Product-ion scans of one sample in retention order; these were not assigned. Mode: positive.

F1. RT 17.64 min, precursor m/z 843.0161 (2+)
m/z: 268.998,186.995
relative abundance: 100,66

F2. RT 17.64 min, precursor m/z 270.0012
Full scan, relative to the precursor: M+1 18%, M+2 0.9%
m/z: 104.992,105.996
relative abundance: 100,50

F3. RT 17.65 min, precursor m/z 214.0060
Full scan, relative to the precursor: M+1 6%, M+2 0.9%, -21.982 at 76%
m/z: 214.006,195.996,159.996,62.982
relative abundance: 100,4,2,2

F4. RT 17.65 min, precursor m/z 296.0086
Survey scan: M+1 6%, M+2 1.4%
m/z: 214.006
relative abundance: 100

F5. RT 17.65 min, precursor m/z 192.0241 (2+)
m/z: 62.982,192.024,174.014,174.998,147.003,91.622,146.019
relative abundance: 100,86,76,59,23,4,3

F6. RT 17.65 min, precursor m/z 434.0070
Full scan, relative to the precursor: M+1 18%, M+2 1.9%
m/z: 104.992,105.996,186.995,187.999
relative abundance: 100,24,16,10

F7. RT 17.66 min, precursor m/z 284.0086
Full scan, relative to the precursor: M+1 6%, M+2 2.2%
m/z: 120.003
relative abundance: 100

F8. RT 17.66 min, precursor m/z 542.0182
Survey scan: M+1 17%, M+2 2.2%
m/z: 214.006,296.009
relative abundance: 100,37

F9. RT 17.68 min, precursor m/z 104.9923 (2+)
m/z: 60.081,91.623,61.084,117.446,112.142,65.200,117.792,70.801,67.944,69.337,75.674,63.618,74.172,74.650,57.411
relative abundance: 100,73,67,48,46,42,41,39,38,36,36,36,36,36,32

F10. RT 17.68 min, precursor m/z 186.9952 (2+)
m/z: 104.992
relative abundance: 100

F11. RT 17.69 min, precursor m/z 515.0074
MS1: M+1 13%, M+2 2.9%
m/z: 104.992,186.995,268.998
relative abundance: 100,67,4

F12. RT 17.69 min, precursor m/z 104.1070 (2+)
m/z: 104.107,60.081,58.065,59.073
relative abundance: 100,15,1,1

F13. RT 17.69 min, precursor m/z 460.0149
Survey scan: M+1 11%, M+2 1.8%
m/z: 214.006,296.009
relative abundance: 100,10

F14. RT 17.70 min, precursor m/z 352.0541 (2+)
m/z: 104.992,223.012,205.986,307.033,335.028,105.996,120.003,301.040,352.054,189.025,227.040,174.014,334.044,261.045,289.040,273.045,239.040,213.025,278.007,186.995,225.025,289.023,187.999,259.012,173.030,277.022,300.056,62.982,257.051,78.959,243.035,318.067,189.991,271.030,295.033,288.056
relative abundance: 100,90,45,40,37,32,31,31,26,20,17,14,14,13,12,10,10,9,9,9,9,8,7,7,7,7,7,6,5,4,4,3,3,3,3,3

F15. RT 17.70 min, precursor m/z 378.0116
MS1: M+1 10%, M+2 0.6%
m/z: 214.006,296.009
relative abundance: 100,2

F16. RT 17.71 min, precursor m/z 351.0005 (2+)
m/z: 104.992,186.995
relative abundance: 100,13

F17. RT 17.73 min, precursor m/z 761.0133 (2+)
m/z: 186.995,104.992,268.998
relative abundance: 100,58,40

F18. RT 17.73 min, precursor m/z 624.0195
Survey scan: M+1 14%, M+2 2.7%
m/z: 214.006,296.009
relative abundance: 100,67

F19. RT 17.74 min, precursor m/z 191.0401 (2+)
m/z: 191.040,173.030,62.982,174.014,50.279
relative abundance: 100,25,7,1,1

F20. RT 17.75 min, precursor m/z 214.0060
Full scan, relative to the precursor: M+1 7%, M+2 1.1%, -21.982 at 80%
m/z: 214.006,195.996,159.996,62.982
relative abundance: 100,4,3,3

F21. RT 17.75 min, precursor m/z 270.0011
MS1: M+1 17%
m/z: 104.992,105.996
relative abundance: 100,49

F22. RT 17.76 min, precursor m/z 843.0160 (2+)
m/z: 186.995,268.998,104.992
relative abundance: 100,64,43

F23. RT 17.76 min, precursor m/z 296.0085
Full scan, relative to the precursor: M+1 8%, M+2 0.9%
m/z: 214.006,104.107
relative abundance: 100,6

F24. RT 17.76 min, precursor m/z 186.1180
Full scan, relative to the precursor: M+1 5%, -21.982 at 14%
m/z: 186.118,180.928,88.917,68.075,53.017
relative abundance: 100,1,1,1,1

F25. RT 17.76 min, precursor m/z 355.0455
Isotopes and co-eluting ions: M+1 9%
m/z: 191.040,213.022,173.030,231.033
relative abundance: 100,5,5,3

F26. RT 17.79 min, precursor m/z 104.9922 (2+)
m/z: 61.084,60.081,97.149
relative abundance: 100,70,8

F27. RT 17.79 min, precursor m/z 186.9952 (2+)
m/z: 104.992
relative abundance: 100

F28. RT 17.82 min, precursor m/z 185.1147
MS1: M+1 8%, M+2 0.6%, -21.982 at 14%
m/z: 185.115,114.676,165.432,121.032,83.843,141.450,78.093,114.519,119.172,131.461
relative abundance: 100,1,1,1,1,1,1,1,1,1

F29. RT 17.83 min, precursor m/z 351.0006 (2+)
m/z: 104.992,186.912,186.995,204.923
relative abundance: 100,27,11,4

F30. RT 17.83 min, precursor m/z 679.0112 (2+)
m/z: 186.995,104.992,268.998,268.915,350.918,186.912
relative abundance: 100,61,30,18,7,3

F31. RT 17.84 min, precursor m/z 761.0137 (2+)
m/z: 186.995,104.992,268.998,268.915,350.917,186.912
relative abundance: 100,60,38,21,12,2

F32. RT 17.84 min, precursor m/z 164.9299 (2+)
m/z: 164.930,62.982
relative abundance: 100,42

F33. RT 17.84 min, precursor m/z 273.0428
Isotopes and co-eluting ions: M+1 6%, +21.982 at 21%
m/z: 191.040,173.030
relative abundance: 100,7

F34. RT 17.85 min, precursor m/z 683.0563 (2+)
m/z: 191.040,295.025,213.022,231.033,394.955,436.982,376.944,273.043,104.992
relative abundance: 100,40,20,15,6,5,5,3,2

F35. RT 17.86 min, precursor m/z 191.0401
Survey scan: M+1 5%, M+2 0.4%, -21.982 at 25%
m/z: 191.040,173.030,62.982
relative abundance: 100,24,5

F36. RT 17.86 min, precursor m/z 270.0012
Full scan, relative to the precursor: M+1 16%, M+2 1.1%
m/z: 104.992,105.996,186.912
relative abundance: 100,47,3

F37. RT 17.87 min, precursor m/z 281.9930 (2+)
m/z: 199.991,62.982
relative abundance: 100,6

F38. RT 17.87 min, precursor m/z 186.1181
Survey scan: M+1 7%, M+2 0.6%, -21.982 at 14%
m/z: 186.118,71.006,175.874,60.996
relative abundance: 100,1,1,1

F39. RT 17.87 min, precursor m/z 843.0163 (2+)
m/z: 268.998,186.995,350.917,268.915,432.921,514.924,596.927
relative abundance: 100,67,30,15,5,3,2

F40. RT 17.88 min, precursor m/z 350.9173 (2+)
m/z: 104.992,186.912,186.995,204.923,268.915
relative abundance: 100,47,12,8,2

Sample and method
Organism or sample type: Mus musculus
Mass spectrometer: Thermo Exactive Plus Orbitrap
Sample: treatment: medium control (no LPS, complete medium); method: HILIC, positive mode; time: 9 h; material: bone marrow-derived macrophages; genotype: wild type; chromatography: HILIC; XBridge BEH Amide (150 x 2.1mm, 2.5um)
Data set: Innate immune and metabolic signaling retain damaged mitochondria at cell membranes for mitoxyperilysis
